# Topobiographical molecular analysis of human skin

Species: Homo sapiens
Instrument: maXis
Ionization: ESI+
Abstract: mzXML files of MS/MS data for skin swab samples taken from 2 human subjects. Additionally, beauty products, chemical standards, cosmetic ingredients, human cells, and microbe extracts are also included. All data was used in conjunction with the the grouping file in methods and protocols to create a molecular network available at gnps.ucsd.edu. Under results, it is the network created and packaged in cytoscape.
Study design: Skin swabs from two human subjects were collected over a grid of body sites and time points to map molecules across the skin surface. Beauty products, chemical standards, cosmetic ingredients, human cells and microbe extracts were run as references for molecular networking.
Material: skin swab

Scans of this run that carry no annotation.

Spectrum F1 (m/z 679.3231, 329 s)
150.0654 : 3
161.0916 : 3
183.1120 : 4
185.1300 : 3
197.8946 : 3
211.1050 : 3
261.1150 : 5
336.2452 : 4
337.1047 : 51
338.1070 : 17
363.2073 : 3
365.1367 : 100
366.1425 : 23
367.1443 : 6
367.2119 : 5
368.1383 : 3
459.2356 : 3
473.3037 : 3
483.3043 : 3
484.3145 : 4
589.6642 : 3
619.3780 : 3

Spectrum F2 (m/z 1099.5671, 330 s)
129.0706 : 44
143.0855 : 44
157.1035 : 39
193.1015 : 37
211.1425 : 40
231.1113 : 36
247.1535 : 45
277.1606 : 37
284.1517 : 37
339.1999 : 37
418.2441 : 61
477.2628 : 38
619.2807 : 47
679.3085 : 37
739.3441 : 44
799.3530 : 51
800.3619 : 41
859.3653 : 100
860.3884 : 53
1095.4917 : 56
1096.5140 : 44
1097.4584 : 46

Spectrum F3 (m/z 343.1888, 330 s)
104.9713 : 7
105.0338 : 67
106.0388 : 8
109.1032 : 8
145.1006 : 7
152.0692 : 6
153.0884 : 7
161.1244 : 7
163.0757 : 100
164.0788 : 24
165.0858 : 7
182.1609 : 6
193.1308 : 7
211.1050 : 8
247.0954 : 7
267.1378 : 8
273.2621 : 7
275.2046 : 11
282.2780 : 7
323.1737 : 7
341.2032 : 7
341.2473 : 7

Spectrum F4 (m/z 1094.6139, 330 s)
141.0682 : 37
167.0861 : 45
195.1160 : 40
199.1121 : 49
219.1200 : 58
248.1515 : 47
259.1436 : 50
300.1854 : 46
315.1678 : 38
329.1880 : 37
417.2349 : 37
418.2456 : 36
477.2539 : 68
559.2787 : 40
619.2925 : 78
739.3347 : 62
799.3433 : 100
859.3804 : 47
919.3737 : 67
919.4249 : 36
957.4371 : 54
1017.4600 : 50

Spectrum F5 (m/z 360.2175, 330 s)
97.0677 : 3
105.0331 : 25
106.0368 : 11
152.0815 : 3
163.0751 : 100
164.0808 : 16
175.1299 : 3
195.0604 : 3
212.0825 : 3
277.1957 : 4
295.2130 : 3
323.2237 : 3
330.1917 : 3
342.1992 : 3

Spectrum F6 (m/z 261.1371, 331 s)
106.0352 : 45
129.0612 : 41
135.1230 : 47
145.0972 : 39
160.1164 : 39
169.0815 : 47
198.1994 : 55
225.1416 : 49
227.1630 : 39
242.2439 : 49
244.2144 : 29
245.2206 : 100
257.2100 : 41
259.2451 : 43
259.2812 : 27

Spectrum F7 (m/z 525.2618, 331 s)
108.0841 : 59
109.0681 : 74
133.0946 : 59
149.0951 : 59
157.0868 : 56
167.1044 : 72
175.1225 : 56
178.1022 : 62
194.0758 : 59
200.1495 : 100
207.1344 : 74
291.1177 : 92
291.2296 : 56
307.1541 : 59
311.2208 : 67
321.1679 : 59
348.1348 : 59
362.1733 : 62
368.6723 : 67
451.3447 : 67
457.3667 : 62
505.3535 : 85

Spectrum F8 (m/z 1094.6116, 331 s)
103.0571 : 40
119.0829 : 47
131.0849 : 47
147.0791 : 50
207.1159 : 50
231.1193 : 59
258.1375 : 46
261.1586 : 50
299.1843 : 60
301.1590 : 56
417.2389 : 68
477.2648 : 43
619.2804 : 54
739.3292 : 78
799.3550 : 100
859.3739 : 85
919.3964 : 53
920.3889 : 47
957.4436 : 47
958.4264 : 46
1017.4404 : 49
1018.4572 : 51

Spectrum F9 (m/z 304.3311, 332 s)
91.0532 : 38
118.0732 : 61
119.0843 : 36
157.0494 : 38
161.1520 : 39
163.0276 : 43
178.9974 : 43
204.9340 : 36
212.2381 : 100
219.1353 : 41
226.2167 : 34
230.9962 : 36
272.1488 : 36
280.1339 : 41
285.1140 : 41
286.1691 : 41
301.1244 : 45

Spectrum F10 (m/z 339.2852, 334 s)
91.0543 : 4
105.0344 : 4
131.0838 : 4
136.1209 : 5
159.9656 : 4
163.0742 : 16
175.1429 : 4
187.1316 : 4
223.1176 : 4
237.1926 : 4
242.2130 : 4
259.1780 : 4
260.1744 : 4
268.0743 : 4
275.2011 : 4
290.1213 : 4
293.0239 : 5
297.9452 : 4
336.7447 : 4
337.1044 : 100
337.1894 : 7
337.2354 : 6

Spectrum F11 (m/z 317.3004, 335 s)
105.0331 : 41
106.0349 : 8
109.1011 : 5
115.0772 : 4
139.1179 : 4
141.0853 : 4
149.0596 : 100
150.0639 : 17
151.0143 : 4
151.1364 : 4
155.0675 : 5
155.1412 : 7
193.1601 : 6
197.0173 : 5
199.1663 : 4
261.2209 : 5
262.0731 : 4
263.2362 : 12
279.2332 : 7
282.1142 : 8
282.2578 : 7
296.2010 : 6

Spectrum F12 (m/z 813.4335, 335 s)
91.0547 : 32
129.0678 : 63
131.0874 : 32
137.0992 : 37
143.0845 : 44
147.1159 : 43
167.0852 : 51
169.1031 : 83
183.1147 : 56
195.1155 : 44
227.1398 : 30
251.1789 : 100
252.1860 : 40
453.2307 : 47
501.3014 : 32
513.2414 : 36
633.2819 : 45
732.3524 : 74
753.3102 : 38
763.2945 : 45
781.2562 : 36
810.3969 : 32

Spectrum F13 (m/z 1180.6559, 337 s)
111.0496 : 48
117.0709 : 54
207.1155 : 68
225.1267 : 52
231.1112 : 65
269.1431 : 72
325.1960 : 48
343.1980 : 57
383.2329 : 78
443.2567 : 100
563.3045 : 52
705.3119 : 91
765.3618 : 52
825.3629 : 49
885.3746 : 63
945.3892 : 68
945.4083 : 100
1005.4211 : 88
1043.4709 : 58
1065.4454 : 85
1066.4474 : 62
1125.4706 : 71

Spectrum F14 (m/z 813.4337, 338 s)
91.0534 : 44
95.0857 : 40
114.0998 : 41
131.0838 : 59
145.1001 : 41
149.1024 : 48
154.0788 : 40
155.0898 : 54
199.1130 : 41
251.1781 : 100
263.1621 : 44
371.2242 : 43
372.2256 : 48
391.2404 : 44
468.7641 : 43
576.7675 : 43
733.3502 : 46
795.5250 : 48
797.5134 : 48
810.3955 : 63
811.3378 : 54
811.4926 : 67

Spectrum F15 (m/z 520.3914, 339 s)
104.1089 : 28
105.0326 : 27
109.0660 : 12
109.1058 : 13
117.0904 : 41
125.0002 : 38
149.0210 : 14
163.0746 : 100
166.0630 : 11
184.0726 : 97
185.0747 : 15
207.0644 : 16
221.1149 : 17
265.1028 : 18
323.1448 : 14
326.2149 : 12
369.1375 : 14
383.7028 : 11
410.2596 : 11
470.3364 : 11
502.3344 : 14
518.2715 : 13

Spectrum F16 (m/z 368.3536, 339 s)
95.0843 : 18
110.1046 : 15
111.0789 : 20
143.0996 : 14
175.1455 : 14
199.0961 : 16
221.0672 : 14
243.1018 : 15
252.0704 : 15
259.2035 : 13
263.0588 : 13
263.1201 : 15
274.0973 : 15
307.2607 : 48
309.1328 : 18
309.2587 : 13
335.2212 : 13
350.6693 : 15
351.2838 : 13
361.2204 : 15
365.1431 : 14
366.1372 : 100

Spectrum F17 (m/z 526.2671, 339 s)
141.1112 : 62
185.0270 : 56
191.0712 : 59
193.1241 : 100
205.1134 : 67
212.1344 : 56
235.1668 : 56
261.1096 : 77
277.1835 : 59
333.2003 : 62
337.0912 : 56
337.2299 : 56
353.2130 : 69
365.2635 : 56
369.2603 : 59
371.2114 : 56
385.1880 : 64
409.1282 : 56
409.3178 : 59
489.3565 : 92
506.3485 : 56
511.2727 : 56

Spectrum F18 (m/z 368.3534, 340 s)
97.0656 : 5
106.0860 : 10
116.9998 : 5
125.1032 : 6
127.0722 : 6
127.1126 : 5
135.8727 : 5
143.0497 : 6
164.0803 : 6
171.1455 : 7
187.0690 : 7
243.1004 : 5
244.1040 : 5
268.2597 : 5
271.0249 : 5
282.1608 : 8
293.1701 : 6
307.2612 : 25
308.2703 : 5
348.6876 : 5
365.1350 : 8
366.1373 : 100

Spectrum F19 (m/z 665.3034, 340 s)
117.0859 : 9
197.0953 : 9
265.2043 : 10
277.1735 : 11
306.1686 : 10
337.1064 : 51
338.1088 : 19
338.9846 : 10
349.1642 : 10
351.1182 : 100
352.1251 : 30
353.0896 : 9
365.1381 : 14
366.1370 : 10
385.6524 : 10
430.2785 : 9
539.3029 : 9
541.7713 : 10
600.2839 : 9
603.9916 : 9
619.3871 : 11
627.8423 : 9

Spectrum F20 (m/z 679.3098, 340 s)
107.0880 : 4
107.9642 : 4
117.0686 : 4
120.0844 : 4
149.0611 : 6
165.0929 : 4
199.1623 : 6
271.1264 : 4
277.0908 : 4
337.1057 : 60
338.1048 : 11
339.1113 : 5
344.0660 : 4
351.1202 : 16
353.0821 : 6
365.1351 : 100
366.1385 : 23
367.0878 : 4
376.1846 : 5
430.0971 : 5
559.0994 : 6
676.8981 : 4

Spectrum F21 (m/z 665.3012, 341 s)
133.0992 : 5
145.0517 : 6
147.0990 : 6
149.0951 : 6
159.1242 : 6
218.1709 : 5
227.1237 : 8
248.1057 : 6
337.1032 : 50
338.1062 : 16
351.1197 : 100
352.1241 : 19
353.0803 : 8
355.0875 : 5
417.1909 : 9
425.2087 : 5
436.0843 : 6
439.2787 : 5
492.7248 : 5
552.3646 : 6
575.1641 : 6
663.4152 : 6

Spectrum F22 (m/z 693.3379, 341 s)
102.0625 : 9
105.0344 : 10
123.0525 : 9
143.1092 : 15
151.0802 : 9
233.1467 : 9
287.1758 : 9
299.2128 : 9
319.1724 : 10
324.2108 : 9
351.1202 : 59
352.1211 : 30
365.1360 : 100
366.1394 : 28
367.1561 : 10
377.2305 : 11
381.1078 : 16
497.2676 : 10
520.7614 : 9
537.3427 : 9
690.4642 : 10
691.4592 : 14

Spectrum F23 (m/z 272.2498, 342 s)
90.0556 : 35
91.0525 : 7
95.0867 : 17
97.0637 : 7
107.0860 : 7
109.1012 : 34
110.1036 : 11
114.9722 : 7
123.1159 : 17
137.1388 : 7
141.9936 : 7
149.1316 : 8
152.1157 : 8
165.1613 : 20
183.1746 : 100
184.1823 : 8
237.2172 : 11
242.1388 : 7
251.0993 : 7
254.2130 : 11
255.2131 : 10
263.0558 : 8

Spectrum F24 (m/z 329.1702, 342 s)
91.0535 : 8
104.9672 : 6
105.0332 : 14
117.0688 : 6
117.8574 : 5
119.0504 : 30
141.1231 : 5
144.0431 : 5
149.0603 : 100
150.0602 : 11
155.1369 : 6
163.0750 : 55
164.0736 : 5
218.0301 : 6
223.2038 : 6
227.1388 : 5
236.0764 : 5
264.0273 : 6
269.1366 : 5
286.2767 : 5
289.1773 : 6
311.2270 : 8

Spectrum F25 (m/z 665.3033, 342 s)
105.0304 : 4
133.0854 : 5
174.0187 : 4
174.1131 : 4
198.0316 : 5
244.0142 : 4
266.2124 : 4
301.1695 : 5
337.0476 : 5
337.1036 : 78
338.1058 : 16
351.1187 : 100
352.1246 : 18
354.1330 : 5
404.3015 : 4
440.2170 : 5
442.6983 : 5
481.2346 : 4
484.2837 : 4
489.3283 : 6
490.2259 : 4
570.6959 : 4

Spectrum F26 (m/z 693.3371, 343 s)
105.0717 : 7
161.0613 : 8
163.0759 : 8
192.0950 : 7
199.0794 : 7
201.1268 : 11
227.1328 : 8
294.2163 : 8
310.1966 : 8
313.1414 : 8
320.2139 : 8
335.1688 : 7
337.1024 : 11
351.1199 : 67
352.1220 : 29
365.1339 : 100
366.1393 : 30
393.2092 : 8
450.7369 : 7
604.2903 : 8
623.0894 : 9
691.4303 : 9

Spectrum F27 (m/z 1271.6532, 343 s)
204.0853 : 28
205.0985 : 29
207.1182 : 32
265.1527 : 25
329.2024 : 30
351.2120 : 25
469.2692 : 29
487.2830 : 26
649.3508 : 28
731.3373 : 25
971.4287 : 38
1031.4569 : 48
1091.4717 : 78
1092.4694 : 25
1151.4843 : 100
1152.4885 : 89
1153.5126 : 27
1211.5146 : 96
1212.5146 : 75
1213.5197 : 46
1214.5260 : 25
1268.5865 : 26

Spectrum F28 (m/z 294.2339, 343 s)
105.0345 : 64
131.9754 : 61
133.0982 : 72
146.0136 : 64
149.0928 : 69
151.1145 : 75
163.1091 : 69
176.1496 : 64
215.0256 : 61
215.1481 : 61
215.1802 : 69
223.1771 : 78
231.2111 : 78
237.2234 : 67
244.0391 : 61
254.0917 : 86
262.1344 : 72
273.8474 : 64
275.2007 : 58
276.2048 : 58
277.2156 : 100
292.1941 : 81

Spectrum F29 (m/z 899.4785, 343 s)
119.0857 : 80
121.1041 : 50
128.0638 : 65
131.0839 : 75
159.1168 : 47
167.0847 : 50
171.1158 : 65
181.0956 : 62
197.1290 : 60
207.1186 : 100
210.1372 : 52
235.1470 : 68
248.1494 : 48
274.1469 : 47
278.2019 : 67
337.2170 : 90
338.2237 : 82
539.2671 : 77
599.2764 : 87
659.2968 : 68
767.2660 : 48
895.4331 : 60

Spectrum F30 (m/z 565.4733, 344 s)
93.0668 : 6
103.0532 : 5
131.1066 : 5
152.0790 : 7
202.0697 : 5
237.0703 : 5
239.1442 : 5
250.1394 : 6
251.1214 : 5
265.1507 : 7
267.9930 : 5
269.1725 : 5
272.2161 : 7
291.1246 : 6
294.2035 : 100
295.2078 : 25
324.1251 : 6
338.1078 : 8
556.7660 : 7
559.5043 : 5
562.3121 : 6
563.3474 : 12

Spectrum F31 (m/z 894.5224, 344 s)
105.0695 : 30
107.0902 : 26
117.0700 : 40
119.0866 : 21
145.1038 : 34
193.1025 : 34
197.1308 : 40
207.1192 : 25
208.1259 : 33
223.1492 : 42
235.1457 : 54
277.1982 : 64
457.2545 : 46
458.2565 : 25
517.2776 : 36
539.2611 : 23
577.2958 : 50
637.3410 : 23
757.3998 : 24
817.3890 : 100
818.3853 : 45
891.4501 : 25

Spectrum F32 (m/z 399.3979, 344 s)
296.2958 : 100
297.2981 : 23
298.2985 : 3

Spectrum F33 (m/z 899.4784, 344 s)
117.0687 : 55
133.1053 : 76
145.1048 : 46
157.1018 : 52
159.1132 : 58
161.1319 : 55
166.0794 : 70
181.0960 : 70
193.1000 : 48
195.1114 : 58
207.1192 : 49
221.1274 : 100
245.1304 : 45
402.6960 : 49
419.2150 : 60
479.2396 : 46
539.2603 : 79
818.3788 : 66
849.8483 : 54
850.3387 : 61
895.4506 : 69
896.4247 : 49

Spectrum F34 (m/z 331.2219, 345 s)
95.0870 : 4
105.0331 : 35
106.0328 : 5
107.0881 : 6
111.0852 : 6
148.9859 : 4
149.0587 : 100
150.0658 : 19
163.0785 : 4
174.9878 : 4
197.1261 : 4
202.0809 : 4
229.1177 : 4
257.1495 : 4
285.0941 : 4
293.2152 : 5
295.2266 : 4
328.1859 : 4

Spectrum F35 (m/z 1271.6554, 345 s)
207.1173 : 23
211.1107 : 22
244.1259 : 30
245.1316 : 49
266.1637 : 22
295.1711 : 26
649.3389 : 33
732.3458 : 24
851.3749 : 25
911.4114 : 40
971.4187 : 50
972.4346 : 29
1031.4396 : 49
1091.4659 : 69
1092.4724 : 43
1151.4845 : 100
1152.4821 : 57
1211.5125 : 60
1212.4924 : 46
1213.5049 : 24
1214.5123 : 25
1268.5687 : 24

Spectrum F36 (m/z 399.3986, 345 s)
107.1148 : 6
109.1006 : 7
163.1140 : 6
189.0375 : 6
189.1250 : 6
213.0998 : 7
217.2616 : 7
221.0495 : 6
230.1088 : 7
249.0963 : 6
256.1557 : 9
272.2210 : 7
273.0319 : 7
296.0367 : 7
296.2940 : 100
297.2970 : 64
298.3064 : 9
351.6827 : 9
363.1881 : 6
385.2670 : 7
397.2049 : 7
397.6678 : 7

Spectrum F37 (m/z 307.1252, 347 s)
103.0552 : 7
108.0552 : 8
109.0350 : 9
109.0994 : 11
111.0790 : 11
138.0975 : 7
147.1216 : 7
152.8843 : 7
153.0904 : 10
163.0736 : 25
165.0897 : 8
171.1009 : 22
193.1208 : 11
217.0596 : 6
245.1922 : 20
263.2016 : 25
267.1508 : 7
273.1837 : 9
291.1949 : 100
292.1990 : 13
300.1699 : 13
304.3141 : 7

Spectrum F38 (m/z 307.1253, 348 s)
105.0363 : 10
109.0289 : 7
121.1021 : 8
123.0819 : 7
151.1124 : 11
153.0922 : 21
161.1423 : 7
163.0753 : 79
164.0800 : 14
165.0901 : 14
171.1002 : 16
177.1229 : 10
193.1184 : 13
199.1694 : 8
201.0594 : 7
205.1651 : 7
209.1598 : 7
246.1974 : 12
263.1983 : 10
273.1838 : 7
291.1964 : 100
292.1990 : 10

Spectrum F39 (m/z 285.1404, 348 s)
95.0842 : 11
105.0337 : 36
105.0672 : 9
106.0359 : 17
111.1210 : 8
117.0689 : 8
123.1137 : 9
139.1158 : 10
159.1396 : 11
163.0759 : 100
164.0800 : 8
167.0970 : 8
167.9899 : 10
175.1537 : 10
210.0377 : 10
210.0665 : 11
216.1439 : 8
231.9859 : 8
235.2011 : 19
237.1808 : 9
265.1433 : 8
283.1519 : 10

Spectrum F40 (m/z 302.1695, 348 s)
100.0839 : 5
103.0513 : 4
105.0336 : 22
113.0174 : 5
123.1167 : 9
162.9798 : 5
163.0759 : 100
164.0773 : 17
179.0058 : 5
200.1442 : 4
203.1850 : 5
211.1312 : 10
212.2392 : 6
219.0444 : 5
225.0256 : 5
286.2875 : 5
291.1691 : 5
291.6849 : 8
294.1656 : 6
296.2425 : 5
299.1273 : 4
302.1713 : 6

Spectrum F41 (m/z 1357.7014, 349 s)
143.0689 : 15
193.1050 : 15
197.1290 : 15
217.1181 : 18
310.1792 : 21
343.2114 : 26
615.3189 : 20
675.3458 : 18
796.3885 : 28
1058.4751 : 24
1118.5081 : 18
1177.5120 : 21
1178.4996 : 30
1179.4900 : 18
1237.5347 : 90
1238.5273 : 47
1239.5366 : 31
1297.5482 : 100
1298.5382 : 36
1299.5583 : 32
1353.5776 : 22
1353.6238 : 21

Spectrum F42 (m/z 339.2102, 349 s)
127.0836 : 3
152.1158 : 3
163.0760 : 3
219.0206 : 3
257.9856 : 3
321.2453 : 3
337.0295 : 4
337.1042 : 100
337.2418 : 5
339.2084 : 3

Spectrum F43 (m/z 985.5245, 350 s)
107.0873 : 70
117.0740 : 55
119.0853 : 100
131.0861 : 58
201.1578 : 40
205.1022 : 48
207.1230 : 43
214.0908 : 39
218.1104 : 45
233.1317 : 43
302.1882 : 39
303.2123 : 57
625.2905 : 51
664.3346 : 51
716.3293 : 39
805.3491 : 55
867.3931 : 42
904.4176 : 42
944.0048 : 45
945.5142 : 40
962.1851 : 45
982.4669 : 45

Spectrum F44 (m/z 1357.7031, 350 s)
227.1397 : 36
245.1304 : 34
676.3487 : 27
817.3727 : 44
877.3888 : 30
937.4103 : 45
997.4478 : 26
998.4390 : 26
1057.4689 : 26
1058.4716 : 32
1117.4681 : 39
1118.4846 : 53
1119.4780 : 26
1177.4998 : 76
1178.4918 : 50
1237.5109 : 99
1238.5410 : 40
1240.5553 : 28
1297.5621 : 100
1298.5443 : 65
1299.5552 : 30
1354.6398 : 28

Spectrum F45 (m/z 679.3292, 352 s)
179.0828 : 5
182.0027 : 5
193.1050 : 5
211.0328 : 5
222.1596 : 5
267.1313 : 6
337.1055 : 53
338.1089 : 6
339.1034 : 5
365.1367 : 100
366.1370 : 40
367.1419 : 6
396.2233 : 6
398.6966 : 4
492.8886 : 5
493.3566 : 5
523.3195 : 4
548.7590 : 5
607.3735 : 4
619.2742 : 4
661.3728 : 5
677.2094 : 5

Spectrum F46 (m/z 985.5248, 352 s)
93.0707 : 33
105.0712 : 33
117.0704 : 45
119.0870 : 51
137.0993 : 35
143.0879 : 38
155.0912 : 50
169.1039 : 38
171.1113 : 49
181.1010 : 38
187.1427 : 50
233.1350 : 51
357.1424 : 34
363.2304 : 72
364.2335 : 50
565.2863 : 49
625.2949 : 100
626.2947 : 35
685.3148 : 39
904.4178 : 34
981.4786 : 36
982.4684 : 36

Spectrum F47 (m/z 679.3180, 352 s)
109.0662 : 3
248.1499 : 3
321.1682 : 3
321.2324 : 3
332.1745 : 3
337.1040 : 44
338.1053 : 18
339.1059 : 5
365.0626 : 3
365.1373 : 100
366.1404 : 29
367.1403 : 4
589.7319 : 3
601.4349 : 3
643.3764 : 4
658.6861 : 3
677.3528 : 4
677.3977 : 7

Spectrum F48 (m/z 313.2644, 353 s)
93.0687 : 8
101.0128 : 7
105.0338 : 36
106.0394 : 10
123.0416 : 8
125.1234 : 8
139.1485 : 7
144.1028 : 8
149.0598 : 100
150.0632 : 16
153.0513 : 7
155.0379 : 7
167.0693 : 12
179.1454 : 9
182.0000 : 8
219.2120 : 9
247.2049 : 7
251.2332 : 8
251.9255 : 7
259.2055 : 7
281.3102 : 8
294.2608 : 7

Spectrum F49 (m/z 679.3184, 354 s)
337.1051 : 100
337.2041 : 5
338.1088 : 22
339.1149 : 3
365.1364 : 61
366.1382 : 15

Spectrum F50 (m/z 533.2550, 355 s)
105.0337 : 14
163.0754 : 9
362.1277 : 100
363.1305 : 9
364.1268 : 4
503.1378 : 22
504.1404 : 8

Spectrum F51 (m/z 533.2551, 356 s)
105.0333 : 19
106.0389 : 4
163.0750 : 11
362.1277 : 100
363.1313 : 14
381.0976 : 4
399.1130 : 5
503.1373 : 33
504.1411 : 9
531.3661 : 4

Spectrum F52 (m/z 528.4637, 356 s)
105.0340 : 35
133.0869 : 44
157.0994 : 13
185.1327 : 14
197.0230 : 13
215.0198 : 12
225.1358 : 13
229.2175 : 17
273.2455 : 19
283.1806 : 12
293.1092 : 12
315.6728 : 13
317.2700 : 14
327.2087 : 14
355.1280 : 15
362.1248 : 42
371.1160 : 14
444.0884 : 13
447.2951 : 14
455.3454 : 16
511.3850 : 100
512.3900 : 47

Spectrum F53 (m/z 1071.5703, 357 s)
131.0844 : 76
155.0872 : 45
167.0873 : 55
207.1154 : 60
275.1815 : 60
287.1928 : 55
329.2306 : 64
375.3255 : 64
389.2400 : 81
449.2724 : 53
510.2919 : 67
531.2745 : 59
591.2952 : 83
592.2995 : 62
651.3145 : 100
771.3495 : 65
831.3798 : 74
891.3845 : 50
1013.4454 : 50
1066.4968 : 55
1069.4076 : 50
1069.6611 : 47

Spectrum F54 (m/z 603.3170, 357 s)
98.9730 : 8
107.0922 : 8
139.0219 : 8
159.0416 : 8
159.1344 : 8
165.0905 : 8
177.1669 : 10
185.9912 : 8
213.1783 : 9
221.1572 : 9
227.2018 : 9
261.1100 : 82
262.1135 : 23
269.8318 : 9
293.1704 : 11
337.3507 : 10
365.1357 : 100
366.1430 : 33
474.2470 : 9
551.3000 : 8
565.3557 : 8
587.3972 : 8

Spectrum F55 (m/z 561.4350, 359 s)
102.0708 : 41
121.0674 : 52
124.0868 : 36
141.0946 : 39
233.1880 : 74
234.2030 : 36
243.1452 : 35
246.1429 : 41
249.1841 : 36
288.1738 : 39
337.0931 : 38
343.1963 : 41
346.2527 : 39
365.1343 : 42
409.7040 : 35
486.5524 : 38
510.0012 : 52
523.3051 : 35
525.3376 : 35
552.8679 : 100
555.3508 : 48
555.8464 : 36

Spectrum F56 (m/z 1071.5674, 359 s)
141.1182 : 41
143.0925 : 33
168.0910 : 33
169.1028 : 39
195.1185 : 33
235.1466 : 48
246.1376 : 43
261.1083 : 52
389.2480 : 76
449.2710 : 49
509.2822 : 46
591.2932 : 35
651.3090 : 43
652.3207 : 39
711.3290 : 100
760.4736 : 39
831.3724 : 84
891.3828 : 41
951.4219 : 55
952.4450 : 34
1011.4191 : 37
1068.5182 : 43

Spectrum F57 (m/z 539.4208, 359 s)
121.0631 : 43
143.1044 : 36
177.1308 : 33
193.1158 : 27
233.1931 : 29
261.1115 : 40
305.2058 : 27
350.6878 : 27
406.0260 : 30
407.2099 : 53
415.2682 : 31
451.2316 : 59
475.2978 : 27
505.3468 : 29
507.9917 : 43
530.8530 : 100
531.3606 : 74
531.8513 : 56
533.3289 : 44
533.8284 : 39
534.3251 : 28
537.3486 : 38

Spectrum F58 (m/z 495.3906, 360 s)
121.0646 : 39
133.0844 : 16
146.0038 : 14
155.1021 : 16
191.1839 : 15
214.1778 : 14
243.1761 : 15
337.2882 : 16
346.2342 : 16
412.7963 : 15
421.8371 : 14
430.7601 : 44
431.7754 : 15
433.2451 : 23
468.7164 : 14
473.5626 : 15
486.8266 : 100
487.3249 : 14
487.8351 : 29
489.3068 : 69
489.8039 : 33
493.3647 : 15

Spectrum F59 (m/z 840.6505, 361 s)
121.0680 : 54
147.0767 : 56
149.0927 : 29
155.0007 : 28
165.0894 : 28
169.0867 : 41
177.1134 : 29
177.1642 : 32
217.1721 : 32
224.1612 : 28
233.1879 : 100
252.1621 : 33
271.1037 : 32
324.1894 : 32
351.1945 : 29
365.1214 : 29
523.2645 : 40
647.0575 : 30
685.4551 : 32
699.1345 : 32
823.5469 : 63
824.5350 : 38

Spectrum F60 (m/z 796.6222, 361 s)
91.0543 : 34
116.9848 : 36
121.0650 : 32
135.0791 : 31
165.0981 : 47
179.1040 : 31
219.1134 : 48
221.1441 : 31
233.1913 : 100
277.2161 : 55
329.2096 : 31
361.2130 : 34
362.2491 : 38
365.1406 : 32
406.0703 : 31
467.2372 : 34
477.3042 : 31
500.2737 : 35
551.3000 : 40
738.7553 : 38
779.5286 : 78
780.5224 : 66
